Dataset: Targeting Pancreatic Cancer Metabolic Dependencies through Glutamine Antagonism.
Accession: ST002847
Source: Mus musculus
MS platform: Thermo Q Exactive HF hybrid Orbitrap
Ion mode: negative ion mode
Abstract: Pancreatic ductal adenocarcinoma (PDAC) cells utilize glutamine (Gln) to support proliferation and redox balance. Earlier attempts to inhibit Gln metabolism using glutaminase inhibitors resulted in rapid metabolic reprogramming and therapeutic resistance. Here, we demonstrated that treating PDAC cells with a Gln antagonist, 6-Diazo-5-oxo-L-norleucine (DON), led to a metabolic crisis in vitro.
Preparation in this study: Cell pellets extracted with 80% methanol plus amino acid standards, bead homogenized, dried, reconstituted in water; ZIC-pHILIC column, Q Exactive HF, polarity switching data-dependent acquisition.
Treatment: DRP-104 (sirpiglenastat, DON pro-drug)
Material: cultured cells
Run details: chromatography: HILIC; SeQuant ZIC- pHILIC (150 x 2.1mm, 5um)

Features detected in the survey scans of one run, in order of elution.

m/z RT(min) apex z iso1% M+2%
93.0175 6.21 3.6e4 - - -
88.0392 6.23 1.5e5 - - -
167.0567 6.23 1.4e5 1 6 -
146.0810 6.23 3.4e4 - - -
173.0447 6.23 3.0e4 - - -
94.9964 6.25 5.6e4 - - -
437.2123 6.25 4.4e4 1 20 -
91.0368 6.25 3.6e4 - - -
157.0499 6.25 2.8e4 - - -
206.0460 6.28 4.6e4 - - -
322.0760 6.28 3.0e4 - - -
110.9744 6.32 1.4e5 - - -
166.0151 6.32 8.2e4 - - -
218.0454 6.32 7.6e4 - - -
73.0283 6.32 6.1e4 - - -
94.9629 6.34 5.3e4 - - -
121.9378 6.34 3.4e4 - - -
154.9463 6.36 4.2e4 - - -
157.1223 6.36 3.5e4 - - -
172.9570 6.38 1.9e5 - - -
121.9165 6.38 3.3e4 - - -
218.0432 6.41 3.5e4 - - -
126.9037 6.43 1.0e5 - - -
166.0920 6.45 8.3e4 - - -
462.1715 6.45 5.3e4 1 20 -
396.1146 6.47 1.4e5 1 13 -
78.0136 6.47 3.1e4 - - -
121.9131 6.47 2.8e4 - - -
119.9694 6.50 6.4e4 - - -
110.9973 6.52 1.6e5 - - -
130.0496 6.52 6.1e4 - - -
78.0367 6.52 3.3e4 - - -
121.8920 6.52 3.3e4 - - -
242.9918 6.54 6.7e4 - - -
121.9141 6.54 3.8e4 - - -
401.0762 6.54 2.7e4 - - -
305.0357 6.56 4.3e4 - - -
414.0886 6.58 4.0e4 - - -
187.1078 6.58 3.2e4 - - -
120.0179 6.58 2.8e4 - - -
